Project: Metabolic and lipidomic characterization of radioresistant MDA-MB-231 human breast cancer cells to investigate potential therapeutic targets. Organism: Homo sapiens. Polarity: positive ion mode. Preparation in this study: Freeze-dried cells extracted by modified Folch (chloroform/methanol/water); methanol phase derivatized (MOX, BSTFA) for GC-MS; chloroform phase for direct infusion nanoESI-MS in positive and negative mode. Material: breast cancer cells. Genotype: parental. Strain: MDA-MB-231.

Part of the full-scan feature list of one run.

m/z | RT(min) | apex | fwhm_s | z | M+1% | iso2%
814.4 | 1.38 | 2.0e4 | 3 | - | - | -
622.9 | 1.38 | 1.9e4 | 11 | - | - | -
811.5 | 1.38 | 1.9e4 | 2 | - | - | -
833.7 | 1.38 | 2.1e4 | 8 | - | - | -
806.2 | 1.38 | 2.1e4 | 3 | - | - | -
790.9 | 1.38 | 2.0e4 | 3 | - | - | -
789.9 | 1.38 | 1.9e4 | 3 | - | - | -
673.5 | 1.38 | 1.5e4 | 1 | - | - | -
578.4 | 1.38 | 2.9e4 | 7 | - | - | -
596.3 | 1.38 | 2.2e4 | 3 | 1 | 50 | -
798.9 | 1.38 | 2.0e4 | 3 | - | - | -
776.0 | 1.38 | 1.7e4 | 4 | - | - | -
894.6 | 1.38 | 1.6e4 | 2 | - | - | -
1070.6 | 1.38 | 1.6e4 | 3 | - | - | -
639.9 | 1.38 | 1.5e4 | 6 | - | - | -
772.6 | 1.38 | 2.4e4 | 9 | - | - | -
504.6 | 1.38 | 2.2e4 | 2 | - | - | -
607.6 | 1.38 | 2.1e4 | 1 | - | - | -
1168.8 | 1.38 | 1.9e4 | 1 | - | - | -
1034.6 | 1.38 | 1.7e4 | 5 | - | - | -
1039.7 | 1.38 | 1.5e4 | 3 | - | - | -
578.1 | 1.38 | 2.7e4 | 3 | - | - | -
576.6 | 1.38 | 2.4e4 | 8 | - | - | -
985.4 | 1.38 | 2.3e4 | 4 | - | - | -
704.6 | 1.38 | 2.1e4 | 7 | - | - | -
896.5 | 1.38 | 2.0e4 | 7 | - | - | -
827.6 | 1.38 | 1.5e4 | 4 | - | - | -
832.8 | 1.39 | 2.8e4 | 3 | - | - | -
833.3 | 1.39 | 2.5e4 | 11 | - | - | -
641.1 | 1.39 | 2.5e4 | 7 | - | - | -
642.0 | 1.39 | 2.0e4 | 6 | - | - | -
615.1 | 1.39 | 1.8e4 | 5 | - | - | -
640.2 | 1.39 | 1.7e4 | 9 | - | - | -
1044.4 | 1.39 | 1.7e4 | 5 | - | - | -
480.6 | 1.39 | 1.6e4 | 6 | - | - | -
836.8 | 1.39 | 1.5e4 | 1 | - | - | -
565.1 | 1.39 | 1.5e4 | 7 | - | - | -
785.8 | 1.39 | 2.8e4 | 3 | - | - | -
816.1 | 1.39 | 2.0e4 | 6 | - | - | -
769.5 | 1.39 | 1.8e4 | 6 | - | - | -
1037.0 | 1.39 | 1.8e4 | 4 | - | - | -
606.5 | 1.39 | 1.8e4 | 3 | - | - | -
943.8 | 1.39 | 1.7e4 | 4 | - | - | -
835.4 | 1.39 | 1.7e4 | 5 | - | - | -
1057.3 | 1.39 | 1.7e4 | 2 | - | - | -
1042.6 | 1.39 | 1.5e4 | 15 | - | - | -
1036.5 | 1.39 | 2.3e4 | 9 | - | - | -
832.4 | 1.39 | 2.2e4 | 2 | - | - | -
833.4 | 1.39 | 2.2e4 | 5 | - | - | -
775.2 | 1.39 | 2.0e4 | 1 | - | - | -
703.6 | 1.39 | 1.8e4 | 4 | - | - | -
677.3 | 1.39 | 1.7e4 | 3 | - | - | -
809.3 | 1.39 | 1.5e4 | 5 | - | - | -
701.7 | 1.39 | 1.5e4 | 1 | - | - | -
782.5 | 1.39 | 2.7e4 | 4 | - | - | -
608.3 | 1.39 | 2.5e4 | 4 | - | - | -
1008.7 | 1.39 | 1.9e4 | 5 | - | - | -
630.8 | 1.39 | 1.7e4 | 8 | - | - | -
768.1 | 1.39 | 1.5e4 | 3 | - | - | -
1014.5 | 1.39 | 2.7e4 | 4 | - | - | -
794.5 | 1.39 | 1.9e4 | 4 | - | - | -
805.6 | 1.39 | 1.5e4 | 2 | - | - | -
733.8 | 1.40 | 2.3e4 | 1 | - | - | -
622.5 | 1.40 | 1.9e4 | 2 | - | - | -
608.7 | 1.40 | 2.9e4 | 2 | - | - | -
721.3 | 1.40 | 2.2e4 | 3 | - | - | -
1044.0 | 1.40 | 1.7e4 | 1 | - | - | -
796.8 | 1.40 | 1.7e4 | 3 | - | - | -
1041.8 | 1.40 | 1.6e4 | 1 | 1 | 93 | -
627.0 | 1.40 | 2.3e4 | 7 | - | - | -
563.5 | 1.40 | 2.2e4 | 4 | - | - | -
748.6 | 1.40 | 2.0e4 | 4 | - | - | -
537.1 | 1.40 | 1.8e4 | 4 | - | - | -
823.4 | 1.40 | 1.8e4 | 7 | - | - | -
632.9 | 1.40 | 1.7e4 | 1 | - | - | -
485.0 | 1.40 | 1.5e4 | 1 | - | - | -
609.8 | 1.40 | 2.7e4 | 2 | - | - | -
596.7 | 1.40 | 2.2e4 | 8 | - | - | -
730.5 | 1.40 | 2.0e4 | 5 | 1 | 55 | -
783.5 | 1.40 | 2.0e4 | 6 | - | - | -
593.4 | 1.40 | 2.0e4 | 5 | - | - | -
590.8 | 1.40 | 1.9e4 | 4 | - | - | -
1056.7 | 1.40 | 1.7e4 | 7 | - | - | -
904.3 | 1.40 | 1.6e4 | 3 | - | - | -
611.5 | 1.41 | 3.0e4 | 2 | - | - | -
734.5 | 1.41 | 2.9e4 | 5 | - | - | -
585.1 | 1.41 | 2.7e4 | 4 | - | - | -
987.2 | 1.41 | 1.7e4 | 2 | - | - | -
742.5 | 1.41 | 1.5e4 | 1 | - | - | -
523.0 | 1.41 | 1.5e4 | 3 | - | - | -
686.9 | 1.41 | 1.5e4 | 3 | - | - | -
578.9 | 1.41 | 2.8e4 | 4 | - | - | -
798.3 | 1.41 | 2.4e4 | 3 | - | - | -
1036.9 | 1.41 | 2.2e4 | 2 | - | - | -
1043.5 | 1.41 | 1.6e4 | 5 | - | - | -
841.0 | 1.41 | 1.5e4 | 6 | 1 | 61 | -
612.1 | 1.41 | 2.7e4 | 5 | - | - | -
832.8 | 1.41 | 2.1e4 | 3 | - | - | -
591.9 | 1.41 | 1.7e4 | 3 | - | - | -
1034.0 | 1.41 | 1.5e4 | 8 | - | - | -
